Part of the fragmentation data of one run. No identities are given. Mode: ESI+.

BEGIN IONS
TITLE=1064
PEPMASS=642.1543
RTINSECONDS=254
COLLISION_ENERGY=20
89.0601 18
103.0761 12
133.0869 16
147.1012 8
177.1138 7
181.0726 14
642.1545 100
END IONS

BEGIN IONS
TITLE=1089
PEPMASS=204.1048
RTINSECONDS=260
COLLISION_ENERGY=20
76.0752 65
100.1123 100
204.1051 58
END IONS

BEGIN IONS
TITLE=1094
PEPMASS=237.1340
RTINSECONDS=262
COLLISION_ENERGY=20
103.0395 36
107.0865 46
134.0978 100
END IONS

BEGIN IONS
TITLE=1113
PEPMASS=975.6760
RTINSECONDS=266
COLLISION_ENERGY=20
480.3483 10
496.3392 20
497.3422 6
520.3428 3
522.3550 3
524.3707 3
544.3372 4
973.6589 3
975.6769 100
END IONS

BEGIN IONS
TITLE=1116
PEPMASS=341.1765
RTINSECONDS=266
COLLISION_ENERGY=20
89.0600 71
103.0391 100
END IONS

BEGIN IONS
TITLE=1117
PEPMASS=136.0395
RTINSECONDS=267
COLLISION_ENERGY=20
92.0488 100
END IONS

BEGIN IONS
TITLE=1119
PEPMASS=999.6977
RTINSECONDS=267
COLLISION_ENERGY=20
496.3431 57
508.3827 29
522.3538 29
524.3683 35
995.6919 30
996.6913 35
999.6831 100
END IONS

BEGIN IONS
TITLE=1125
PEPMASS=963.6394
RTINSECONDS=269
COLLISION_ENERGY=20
496.3405 28
524.3708 34
525.3779 15
963.6439 100
END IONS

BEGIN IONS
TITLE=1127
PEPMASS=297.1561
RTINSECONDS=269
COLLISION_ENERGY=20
103.0398 100
END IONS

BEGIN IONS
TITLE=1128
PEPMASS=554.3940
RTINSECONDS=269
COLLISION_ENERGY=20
104.1074 16
184.0742 18
496.3403 100
497.3459 29
498.3449 5
551.3891 6
552.4010 17
END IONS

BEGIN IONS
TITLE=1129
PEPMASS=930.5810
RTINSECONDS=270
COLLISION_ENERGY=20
496.3413 100
497.3462 30
498.3469 7
520.3427 8
522.3542 7
524.3713 16
END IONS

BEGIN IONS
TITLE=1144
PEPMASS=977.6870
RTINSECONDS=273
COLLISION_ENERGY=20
480.3451 13
482.3293 8
482.3617 9
496.3396 49
497.3432 18
520.3383 10
522.3541 15
524.3725 18
544.3420 13
975.6800 100
END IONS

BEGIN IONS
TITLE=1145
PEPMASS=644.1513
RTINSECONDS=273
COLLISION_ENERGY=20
89.0595 6
642.1555 100
644.1553 55
END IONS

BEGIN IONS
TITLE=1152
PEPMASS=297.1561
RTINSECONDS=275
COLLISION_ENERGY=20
103.0393 100
END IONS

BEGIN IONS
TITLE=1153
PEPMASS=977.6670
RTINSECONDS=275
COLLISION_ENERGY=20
480.3506 9
482.3228 6
482.3573 7
496.3408 44
497.3457 17
520.3416 12
522.3580 15
524.3707 20
544.3407 8
975.6793 75
977.6677 100
END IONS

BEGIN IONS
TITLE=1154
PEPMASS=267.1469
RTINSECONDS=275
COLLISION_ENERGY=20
89.0599 56
103.0389 100
END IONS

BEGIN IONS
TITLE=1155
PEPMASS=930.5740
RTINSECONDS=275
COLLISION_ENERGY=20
496.3406 100
497.3448 27
498.3464 3
520.3400 6
521.3449 2
522.3550 6
523.3588 2
524.3729 9
END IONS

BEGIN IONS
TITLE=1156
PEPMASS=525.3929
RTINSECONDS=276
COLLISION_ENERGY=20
86.0965 3
104.1072 65
105.1108 4
125.0006 1
184.0739 100
185.0775 7
186.0785 1
258.1101 2
341.3051 1
506.3619 6
507.3648 2
522.3569 5
523.3597 12
END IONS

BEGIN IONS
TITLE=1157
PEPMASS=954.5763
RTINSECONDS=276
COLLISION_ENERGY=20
496.3427 100
497.3447 27
498.3491 4
520.3432 11
521.3436 3
522.3550 12
523.3648 4
524.3719 14
544.3376 3
END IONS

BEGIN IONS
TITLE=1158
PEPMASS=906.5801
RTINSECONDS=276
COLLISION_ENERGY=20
89.0599 3
103.0755 3
133.0865 3
496.3417 100
497.3457 30
498.3492 5
END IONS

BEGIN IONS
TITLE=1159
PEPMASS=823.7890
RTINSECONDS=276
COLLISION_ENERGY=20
89.0604 100
101.0964 26
103.0765 51
129.0908 25
133.0876 61
147.1030 41
191.1287 30
496.3420 44
END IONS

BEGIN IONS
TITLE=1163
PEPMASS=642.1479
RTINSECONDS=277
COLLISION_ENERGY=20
642.1536 100
END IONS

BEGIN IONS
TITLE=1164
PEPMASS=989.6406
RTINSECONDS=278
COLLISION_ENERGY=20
104.1076 6
184.0738 6
494.3262 3
496.3415 100
497.3460 25
498.3498 6
510.3542 4
599.4399 12
600.4482 5
987.6426 4
END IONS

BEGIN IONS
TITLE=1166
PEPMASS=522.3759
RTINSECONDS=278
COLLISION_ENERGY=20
86.0967 3
104.1073 66
105.1106 3
125.0005 1
184.0741 100
185.0775 5
258.1103 2
502.3318 1
504.3456 2
506.3622 4
520.3419 20
END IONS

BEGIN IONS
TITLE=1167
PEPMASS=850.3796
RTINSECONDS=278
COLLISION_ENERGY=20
89.0596 100
103.0758 39
133.0863 45
147.1023 31
496.3419 30
END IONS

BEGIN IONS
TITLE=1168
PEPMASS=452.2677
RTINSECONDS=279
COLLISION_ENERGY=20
98.9846 32
109.1019 13
155.0114 71
173.0226 21
263.2364 40
264.2396 13
265.2512 15
337.2738 100
338.2769 37
339.2887 39
417.2422 44
418.2455 14
419.2589 34
END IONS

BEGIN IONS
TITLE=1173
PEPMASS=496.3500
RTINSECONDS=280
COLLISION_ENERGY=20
86.0965 3
104.1072 55
105.1107 3
125.0003 1
184.0739 100
185.0771 5
258.1107 2
313.2740 2
478.3306 4
479.3322 1
494.3260 1
END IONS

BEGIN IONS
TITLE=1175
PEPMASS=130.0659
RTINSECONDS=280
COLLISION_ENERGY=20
130.0658 100
END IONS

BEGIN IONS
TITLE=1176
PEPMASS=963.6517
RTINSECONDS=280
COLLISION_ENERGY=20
496.3412 29
524.3708 27
525.3745 10
963.6430 100
END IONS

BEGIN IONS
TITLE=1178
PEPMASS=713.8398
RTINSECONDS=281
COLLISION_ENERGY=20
89.0602 100
101.0596 27
103.0759 75
133.0873 82
147.1023 42
177.1146 29
191.1297 27
END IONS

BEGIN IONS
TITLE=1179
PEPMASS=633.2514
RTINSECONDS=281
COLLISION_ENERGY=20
89.0597 23
299.1376 18
633.2560 100
END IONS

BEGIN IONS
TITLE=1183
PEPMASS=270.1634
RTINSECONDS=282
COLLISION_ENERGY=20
89.0595 39
103.0397 100
133.0866 45
253.1295 37
END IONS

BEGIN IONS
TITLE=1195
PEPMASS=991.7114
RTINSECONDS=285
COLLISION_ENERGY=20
104.1070 8
184.0734 7
496.3413 100
497.3430 26
498.3499 5
599.4411 10
600.4484 4
989.6614 41
END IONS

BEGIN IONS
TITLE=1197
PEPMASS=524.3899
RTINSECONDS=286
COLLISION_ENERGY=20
86.0965 3
104.1073 70
105.1109 4
125.0005 1
184.0741 100
185.0777 6
186.0788 1
258.1107 2
341.3055 1
504.3457 2
506.3618 4
507.3653 1
522.3569 34
END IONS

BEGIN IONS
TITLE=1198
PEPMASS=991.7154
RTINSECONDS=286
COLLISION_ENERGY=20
104.1070 7
184.0745 6
496.3405 100
497.3438 25
498.3484 5
599.4433 12
989.6578 42
END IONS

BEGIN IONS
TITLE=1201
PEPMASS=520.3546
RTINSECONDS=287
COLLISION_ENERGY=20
86.0964 4
104.1074 82
105.1108 3
125.0005 1
184.0741 100
185.0777 4
258.1110 2
502.3329 2
504.3470 3
506.3633 3
518.3262 2
END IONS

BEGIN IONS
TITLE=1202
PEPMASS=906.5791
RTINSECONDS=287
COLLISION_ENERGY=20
89.0607 3
133.0877 2
496.3416 100
497.3430 27
498.3471 5
627.5303 2
END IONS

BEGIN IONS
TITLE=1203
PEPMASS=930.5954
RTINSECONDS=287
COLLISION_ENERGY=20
494.3267 3
496.3409 100
497.3461 23
498.3478 5
520.3417 5
522.3579 6
523.3564 2
524.3714 9
525.3767 2
END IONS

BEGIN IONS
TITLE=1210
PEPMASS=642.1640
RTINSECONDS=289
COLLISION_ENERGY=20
89.0595 100
END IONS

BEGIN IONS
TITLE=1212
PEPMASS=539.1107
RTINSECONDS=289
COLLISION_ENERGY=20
104.1080 16
184.0742 23
539.1135 100
END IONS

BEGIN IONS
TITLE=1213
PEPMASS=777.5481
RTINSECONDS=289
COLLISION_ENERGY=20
87.0808 31
89.0596 100
103.0756 84
115.1124 21
133.0862 59
147.1025 37
177.1133 23
191.1291 28
496.3442 75
END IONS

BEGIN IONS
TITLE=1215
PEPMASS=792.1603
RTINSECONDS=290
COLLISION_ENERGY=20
89.0595 99
103.0756 65
133.0861 67
147.1025 22
177.1135 20
191.1273 19
496.3423 100
END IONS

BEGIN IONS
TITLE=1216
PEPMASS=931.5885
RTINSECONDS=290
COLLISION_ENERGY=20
496.3407 100
497.3428 28
498.3481 5
520.3416 6
521.3405 2
522.3579 6
523.3615 2
524.3743 13
525.3765 3
END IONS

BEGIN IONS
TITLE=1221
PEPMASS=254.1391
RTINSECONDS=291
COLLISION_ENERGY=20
103.0389 100
END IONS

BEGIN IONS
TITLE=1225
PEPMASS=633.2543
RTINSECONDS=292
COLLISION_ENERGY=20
89.0592 10
133.0874 12
299.1376 14
633.2569 100
END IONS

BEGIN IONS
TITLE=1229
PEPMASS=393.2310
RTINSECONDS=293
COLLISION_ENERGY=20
155.0106 100
END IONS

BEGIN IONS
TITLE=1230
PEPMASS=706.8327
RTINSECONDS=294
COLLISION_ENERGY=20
85.0645 22
87.0806 26
89.0605 100
103.0756 62
133.0868 91
147.1024 48
177.1134 44
184.0746 39
191.1269 26
518.3210 68
704.5804 28
END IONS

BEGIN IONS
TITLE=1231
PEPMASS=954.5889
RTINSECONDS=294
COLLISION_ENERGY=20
496.3408 100
497.3452 24
498.3478 4
520.3420 10
521.3405 2
522.3568 10
523.3599 3
524.3709 16
525.3780 2
544.3375 2
END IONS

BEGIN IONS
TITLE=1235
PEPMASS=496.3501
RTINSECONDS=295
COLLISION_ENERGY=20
86.0967 3
104.1072 60
105.1108 3
125.0003 1
184.0739 100
185.0772 5
258.1104 2
313.2744 2
478.3298 5
479.3334 1
494.3257 1
END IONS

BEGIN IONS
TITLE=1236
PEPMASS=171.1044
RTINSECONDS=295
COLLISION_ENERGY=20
83.0855 100
END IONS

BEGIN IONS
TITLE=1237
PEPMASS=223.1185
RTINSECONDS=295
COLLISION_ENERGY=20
103.0395 100
END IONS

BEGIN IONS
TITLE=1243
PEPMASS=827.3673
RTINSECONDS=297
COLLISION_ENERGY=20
89.0598 77
101.0597 23
101.0951 22
103.0757 46
133.0870 63
147.1017 31
177.1119 22
191.1317 19
496.3396 100
497.3430 32
524.3773 45
525.3791 20
END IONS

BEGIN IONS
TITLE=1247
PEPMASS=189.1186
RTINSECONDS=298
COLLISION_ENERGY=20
95.0854 100
137.0980 51
END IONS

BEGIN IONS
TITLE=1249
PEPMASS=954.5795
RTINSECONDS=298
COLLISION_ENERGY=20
496.3409 100
497.3436 29
498.3511 6
520.3401 9
521.3458 3
522.3577 13
523.3580 4
524.3712 15
544.3406 3
END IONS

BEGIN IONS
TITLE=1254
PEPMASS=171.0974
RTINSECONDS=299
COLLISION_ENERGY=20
83.0852 100
97.1010 99
END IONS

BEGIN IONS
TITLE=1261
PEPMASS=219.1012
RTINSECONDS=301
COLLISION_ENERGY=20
121.0659 100
149.0599 50
185.0811 56
END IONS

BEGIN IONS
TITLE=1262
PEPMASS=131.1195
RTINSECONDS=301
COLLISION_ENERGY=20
86.0970 100
END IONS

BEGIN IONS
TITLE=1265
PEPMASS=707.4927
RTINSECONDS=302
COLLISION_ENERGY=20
73.0644 16
89.0597 100
101.0602 17
101.0964 16
103.0757 35
133.0866 63
147.1029 28
177.1129 17
191.1279 19
205.1430 15
518.3258 19
END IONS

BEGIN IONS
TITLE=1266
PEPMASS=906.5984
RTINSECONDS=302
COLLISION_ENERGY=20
89.0599 3
103.0760 2
147.1018 2
494.3271 2
496.3404 100
497.3455 27
498.3486 6
627.5336 3
END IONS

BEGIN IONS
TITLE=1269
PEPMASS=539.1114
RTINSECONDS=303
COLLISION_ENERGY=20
104.1071 3
184.0741 4
539.1125 100
END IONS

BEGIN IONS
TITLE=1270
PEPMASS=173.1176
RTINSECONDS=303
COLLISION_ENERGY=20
95.0859 100
END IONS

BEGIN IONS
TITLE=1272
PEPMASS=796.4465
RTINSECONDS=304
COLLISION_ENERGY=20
73.0287 3
87.0441 4
87.0803 3
89.0600 21
101.0607 6
101.0961 4
103.0761 12
129.0905 5
131.1084 3
133.0867 14
147.1027 11
177.1118 4
191.1270 5
496.3412 100
497.3446 29
498.3465 4
END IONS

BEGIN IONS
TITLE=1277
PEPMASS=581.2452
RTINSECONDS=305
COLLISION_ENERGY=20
155.0109 8
253.0974 11
295.1081 50
296.1105 8
297.1234 65
298.1268 11
299.1376 9
341.3052 6
522.2266 7
537.2515 14
538.2581 6
566.3292 6
581.2416 100
END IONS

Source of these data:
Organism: Homo sapiens
Acquired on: Bruker Impact II QqTOF
Sample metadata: method: HILIC; SeQuant ZIC-pHILIC Column; Bruker Impact II QqTOF; clinical group: compensated NAFLD-related cirrhosis; material: serum; chromatography: HILIC; SeQuant ZIC-pHILIC Column
Dataset: Cirrhosis-related metabolomics study
Repository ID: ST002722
